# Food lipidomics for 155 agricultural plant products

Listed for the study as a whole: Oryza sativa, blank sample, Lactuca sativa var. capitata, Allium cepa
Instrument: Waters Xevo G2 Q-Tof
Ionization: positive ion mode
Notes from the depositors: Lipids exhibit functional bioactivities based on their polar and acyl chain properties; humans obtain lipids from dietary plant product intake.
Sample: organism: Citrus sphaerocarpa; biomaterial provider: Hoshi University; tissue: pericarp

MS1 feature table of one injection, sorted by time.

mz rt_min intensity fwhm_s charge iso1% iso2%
621.4508 2.79 8.7e2 3 - - -
729.5411 2.79 7.7e2 2 - - -
714.5080 2.79 4.2e2 3 1 54 53
607.2847 2.79 3.1e2 2 - - -
188.9616 2.79 6.9e2 1 - - -
328.3155 2.79 5.6e2 5 - - -
600.4106 2.79 4.6e2 2 - - -
313.2546 2.79 3.7e2 5 - - -
566.3862 2.80 5.3e2 2 - - -
762.4814 2.80 7.7e2 2 - - -
575.4038 2.80 5.0e2 2 - - -
171.1358 2.80 3.7e2 2 - - -
441.3383 2.81 5.1e2 4 - - -
659.4914 2.81 4.9e2 3 - - -
684.5167 2.81 3.1e2 2 - - -
658.5220 2.82 7.0e2 3 - - -
665.4626 2.82 6.2e2 2 - - -
425.3732 2.82 3.3e2 2 - - -
728.5373 2.82 3.2e2 1 - - -
566.3670 2.82 5.4e2 4 - - -
149.9343 2.82 4.7e2 2 - - -
552.3974 2.82 3.4e2 7 - - -
536.4165 2.82 7.7e2 8 - - -
641.4727 2.82 6.1e2 2 - - -
1308.9465 2.82 4.7e2 3 - - -
170.1259 2.82 3.8e2 3 - - -
601.4393 2.82 3.8e2 3 - - -
703.5723 2.83 1.3e3 2 - - -
436.3256 2.83 1.0e3 9 - - -
704.5547 2.84 4.7e2 7 - - -
732.5717 2.84 3.5e2 3 - - -
455.3403 2.84 3.4e2 1 - - -
1309.9707 2.84 5.4e2 1 - - -
613.4901 2.84 5.3e2 2 - - -
190.9658 2.84 3.4e2 5 - - -
600.4057 2.85 6.9e2 2 - - -
193.1556 2.85 5.5e2 3 - - -
667.4534 2.85 5.0e2 3 - - -
111.0930 2.85 3.9e2 7 - - -
1010.8132 2.85 3.7e2 3 - - -
666.4811 2.86 1.2e3 9 - - -
571.4339 2.86 5.0e2 6 1 53 -
431.3797 2.86 3.7e2 1 - - -
423.3183 2.86 3.6e2 3 - - -
566.3754 2.86 5.0e2 10 - - -
744.5690 2.86 4.1e2 3 - - -
444.3859 2.86 3.4e2 4 - - -
716.5267 2.87 7.1e2 5 - - -
301.2128 2.87 3.7e2 7 - - -
285.2977 2.87 8.2e2 4 - - -
169.1347 2.87 6.3e2 5 - - -
676.5362 2.87 4.7e2 4 - - -
658.5156 2.87 3.8e2 2 - - -
1306.0059 2.87 3.3e2 7 - - -
667.5056 2.89 7.8e2 8 - - -
170.1301 2.89 7.4e2 7 - - -
190.9601 2.89 6.2e2 5 - - -
215.0194 2.89 5.2e2 5 - - -
535.4104 2.91 1.4e3 8 - - -
674.5457 2.91 1.2e3 6 - - -
661.5284 2.91 1.0e3 5 - - -
666.5139 2.91 8.8e2 9 - - -
776.5906 2.91 8.5e2 3 - - -
426.3897 2.91 7.4e2 5 - - -
1307.9405 2.91 7.1e2 5 - - -
681.4290 2.91 6.5e2 4 - - -
730.4807 2.91 5.5e2 5 - - -
353.2834 2.91 5.1e2 3 - - -
766.3877 2.91 4.6e2 4 - - -
417.3122 2.91 4.0e2 9 - - -
717.5424 2.91 3.3e2 5 - - -
731.4616 2.91 3.2e2 4 - - -
777.6035 2.91 3.2e2 5 - - -
665.4731 2.92 1.4e3 7 - - -
454.3370 2.92 1.4e3 7 - - -
577.4205 2.92 1.2e3 8 - - -
730.5557 2.92 1.1e3 8 - - -
730.4672 2.92 8.5e2 5 - - -
201.1640 2.92 5.3e2 4 - - -
704.5661 2.92 4.9e2 7 - - -
690.5334 2.92 4.1e2 6 - - -
599.4126 2.92 3.4e2 4 - - -
662.4910 2.92 3.4e2 4 - - -
559.4119 2.92 3.3e2 5 - - -
577.4073 2.94 9.7e2 5 - - -
689.5429 2.94 8.8e2 7 - - -
749.3621 2.94 4.8e2 3 - - -
1326.9696 2.94 4.8e2 5 - - -
584.4208 2.94 4.4e2 4 - - -
712.5437 2.94 1.0e3 2 - - -
577.4333 2.94 7.6e2 5 - - -
684.5168 2.94 6.0e2 7 - - -
690.4817 2.94 3.4e2 2 - - -
649.4770 2.95 1.2e3 6 1 53 -
726.5521 2.95 1.0e3 3 - - -
583.4075 2.95 9.2e2 4 - - -
777.5053 2.95 4.0e2 4 - - -
776.5234 2.95 7.5e2 2 - - -
725.5353 2.95 3.2e2 5 - - -
391.2837 2.96 8.0e2 7 - - -
